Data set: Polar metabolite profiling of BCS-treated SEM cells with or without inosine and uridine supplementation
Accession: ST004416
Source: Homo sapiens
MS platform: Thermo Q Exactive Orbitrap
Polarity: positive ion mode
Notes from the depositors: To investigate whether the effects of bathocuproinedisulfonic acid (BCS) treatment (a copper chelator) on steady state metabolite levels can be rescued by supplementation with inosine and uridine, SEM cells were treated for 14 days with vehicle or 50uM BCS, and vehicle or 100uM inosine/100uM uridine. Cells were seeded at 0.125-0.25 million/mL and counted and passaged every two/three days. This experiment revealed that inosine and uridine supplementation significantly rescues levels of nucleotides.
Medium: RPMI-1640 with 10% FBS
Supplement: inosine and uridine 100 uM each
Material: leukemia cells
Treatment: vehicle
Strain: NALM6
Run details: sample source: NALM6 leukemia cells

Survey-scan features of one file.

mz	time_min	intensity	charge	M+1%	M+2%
261.131	5.95	1.6e5	-	-	-
103.131	5.95	1.5e5	-	-	-
171.186	5.95	1.0e5	-	-	-
460.977	5.95	9.5e4	-	-	-
396.199	5.95	9.1e4	-	-	-
796.539	5.95	7.5e4	-	-	-
160.130	5.95	7.0e4	-	-	-
393.150	5.97	2.1e5	-	-	-
468.389	5.97	1.6e5	-	-	-
166.123	5.97	1.3e5	-	-	-
163.111	5.97	1.1e5	-	-	-
199.144	5.97	1.1e5	-	-	-
485.394	5.97	1.0e5	-	-	-
445.177	5.97	9.9e4	-	-	-
150.112	5.97	9.6e4	-	-	-
489.361	5.97	9.2e4	-	-	-
240.152	5.97	8.7e4	-	-	-
196.133	5.97	7.1e4	-	-	-
152.071	5.97	6.7e4	-	-	-
116.037	5.99	6.3e5	-	-	-
518.369	5.99	2.7e5	-	-	-
116.058	5.99	2.7e5	-	-	-
118.123	5.99	2.5e5	-	-	-
544.015	5.99	2.0e5	-	-	-
343.259	5.99	1.4e5	-	-	-
630.048	5.99	1.2e5	-	-	-
213.160	5.99	1.2e5	-	-	-
466.907	5.99	1.1e5	-	-	-
241.112	5.99	7.6e4	-	-	-
92.990	5.99	6.3e4	-	-	-
116.038	6.00	7.1e5	-	-	-
157.170	6.00	5.8e5	-	-	-
230.186	6.00	4.2e5	-	-	-
229.154	6.00	4.0e5	-	-	-
159.149	6.00	1.9e5	-	-	-
839.912	6.00	1.2e5	-	-	-
665.465	6.00	1.2e5	-	-	-
342.060	6.00	1.1e5	-	-	-
138.091	6.00	7.9e4	-	-	-
155.107	6.00	6.8e4	-	-	-
172.116	6.00	6.2e4	-	-	-
116.103	6.02	7.3e5	-	-	-
359.253	6.02	2.9e5	-	-	-
501.002	6.02	1.5e5	-	-	-
502.393	6.02	9.8e4	-	-	-
280.162	6.02	9.6e4	-	-	-
929.986	6.02	9.3e4	-	-	-
420.969	6.02	9.1e4	-	-	-
71.939	6.02	8.8e4	-	-	-
353.324	6.02	8.2e4	-	-	-
116.077	6.04	3.0e5	-	-	-
141.139	6.04	1.4e5	-	-	-
858.895	6.04	1.2e5	-	-	-
456.917	6.04	1.1e5	-	-	-
368.424	6.04	8.1e4	-	-	-
467.384	6.04	6.5e4	-	-	-
326.253	6.04	5.8e4	-	-	-
852.887	6.06	3.5e5	1	39	33
234.076	6.06	2.4e5	-	-	-
469.399	6.06	1.4e5	-	-	-
170.096	6.06	1.3e5	-	-	-
140.002	6.06	1.2e5	-	-	-
752.555	6.06	7.1e4	-	-	-
143.154	6.08	2.9e5	-	-	-
830.905	6.08	1.5e5	-	-	-
428.384	6.08	1.2e5	-	-	-
274.274	6.08	8.5e4	-	-	-
228.232	6.08	6.1e4	-	-	-
90.091	6.10	6.4e5	-	-	-
444.379	6.10	5.5e5	1	28	-
440.942	6.10	3.0e5	-	-	-
101.107	6.10	3.0e5	-	-	-
146.165	6.10	1.9e5	-	-	-
247.109	6.10	9.4e4	-	-	-
709.491	6.10	7.9e4	-	-	-
143.118	6.10	7.7e4	-	-	-
723.510	6.10	7.0e4	-	-	-
435.219	6.10	6.7e4	-	-	-
163.133	6.10	6.5e4	-	-	-
426.368	6.10	5.8e4	-	-	-
113.107	6.12	2.5e5	-	-	-
425.287	6.12	1.7e5	-	-	-
114.128	6.12	1.5e5	-	-	-
125.090	6.12	8.9e4	-	-	-
457.303	6.14	4.2e5	-	-	-
462.361	6.14	4.1e5	-	-	-
206.077	6.14	2.7e5	-	-	-
124.024	6.14	2.5e5	-	-	-
181.028	6.14	2.5e5	-	-	-
168.149	6.14	2.0e5	-	-	-
302.243	6.14	1.9e5	-	-	-
129.139	6.16	2.4e5	-	-	-
188.176	6.16	1.2e5	-	-	-
161.165	6.16	1.1e5	-	-	-
199.001	6.16	1.0e5	-	-	-
347.058	6.18	2.0e5	-	-	-
158.096	6.18	1.7e5	-	-	-
518.257	6.18	1.2e5	-	-	-
273.071	6.20	4.9e5	-	-	-
786.163	6.20	4.1e5	-	-	-
190.071	6.20	3.1e5	-	-	-
229.082	6.20	3.0e5	-	-	-
325.064	6.20	2.3e5	-	-	-
136.022	6.20	2.2e5	-	-	-
297.069	6.20	2.1e5	-	-	-
262.128	6.20	1.9e5	-	-	-
338.091	6.20	1.8e5	-	-	-
273.108	6.20	1.4e5	-	-	-
710.996	6.20	1.3e5	-	-	-
542.237	6.20	1.2e5	-	-	-
168.011	6.20	1.2e5	-	-	-
528.220	6.20	1.1e5	-	-	-
311.037	6.20	1.1e5	-	-	-
404.118	6.20	9.5e4	-	-	-
157.061	6.22	9.8e5	-	-	-
280.038	6.22	4.7e5	-	-	-
206.102	6.22	3.9e5	-	-	-
190.107	6.22	3.8e5	-	-	-
182.048	6.22	3.1e5	-	-	-
433.108	6.22	3.1e5	-	-	-
188.092	6.22	2.6e5	-	-	-
306.081	6.22	2.6e5	-	-	-
258.072	6.22	2.5e5	-	-	-
189.123	6.22	2.5e5	-	-	-
245.076	6.22	2.5e5	-	-	-
447.054	6.22	2.3e5	-	-	-
188.055	6.22	2.3e5	-	-	-
480.115	6.22	2.2e5	-	-	-
246.061	6.22	2.1e5	-	-	-
135.092	6.22	2.0e5	-	-	-
274.079	6.22	1.9e5	-	-	-
367.005	6.22	1.6e5	-	-	-
284.134	6.22	1.6e5	-	-	-
304.150	6.22	1.6e5	-	-	-
415.098	6.22	1.4e5	-	-	-
344.058	6.22	1.3e5	-	-	-
441.059	6.22	1.2e5	-	-	-
195.076	6.22	1.1e5	-	-	-
348.129	6.22	1.0e5	-	-	-
538.004	6.24	8.3e5	-	-	-
261.144	6.24	5.6e5	-	-	-
192.087	6.24	5.0e5	-	-	-
278.123	6.24	3.5e5	-	-	-
155.010	6.24	2.7e5	-	-	-
387.103	6.24	2.6e5	-	-	-
227.066	6.24	1.9e5	-	-	-
116.066	6.25	7.6e5	-	-	-
167.081	6.25	5.9e5	-	-	-
205.082	6.25	5.0e5	-	-	-
127.050	6.25	3.7e5	-	-	-
485.070	6.25	3.2e5	-	-	-
462.092	6.25	2.5e5	-	-	-
154.050	6.25	2.3e5	-	-	-
158.045	6.25	2.3e5	-	-	-
681.028	6.25	1.7e5	-	-	-
435.208	6.25	1.5e5	-	-	-
401.069	6.25	1.5e5	-	-	-
305.097	6.25	1.5e5	-	-	-
214.032	6.25	1.3e5	-	-	-
140.034	6.25	1.1e5	-	-	-
95.060	6.25	1.1e5	-	-	-
458.307	6.25	1.1e5	-	-	-
230.066	6.27	3.8e5	-	-	-
128.034	6.27	3.4e5	-	-	-
424.108	6.27	2.9e5	-	-	-
199.071	6.27	2.6e5	-	-	-
326.084	6.27	2.2e5	-	-	-
304.066	6.27	2.0e5	-	-	-
164.092	6.27	1.7e5	-	-	-
187.126	6.27	1.7e5	-	-	-
201.039	6.27	1.6e5	-	-	-
464.092	6.27	1.5e5	-	-	-
327.032	6.27	1.3e5	-	-	-
187.108	6.29	9.1e5	-	-	-
233.065	6.29	8.6e5	-	-	-
286.061	6.29	4.3e5	-	-	-
301.053	6.29	3.2e5	-	-	-
187.071	6.29	2.7e5	-	-	-
115.123	6.29	1.7e5	-	-	-
244.080	6.29	1.3e5	-	-	-
168.065	6.29	1.3e5	-	-	-
319.063	6.31	7.0e5	-	-	-
217.118	6.31	5.6e5	-	-	-
156.065	6.31	3.8e5	-	-	-
301.031	6.31	3.6e5	-	-	-
344.134	6.31	3.0e5	-	-	-
272.076	6.31	3.0e5	-	-	-
539.008	6.31	2.5e5	-	-	-
386.168	6.31	2.3e5	-	-	-
297.081	6.31	1.8e5	-	-	-
176.092	6.31	1.6e5	-	-	-
152.034	6.31	1.5e5	-	-	-
394.170	6.31	1.5e5	-	-	-
106.050	6.31	1.4e5	-	-	-
540.001	6.31	1.3e5	-	-	-
463.088	6.33	8.5e5	-	-	-
244.094	6.33	7.4e5	-	-	-
424.089	6.33	6.1e5	-	-	-
119.049	6.33	5.7e5	-	-	-
141.018	6.33	4.8e5	-	-	-
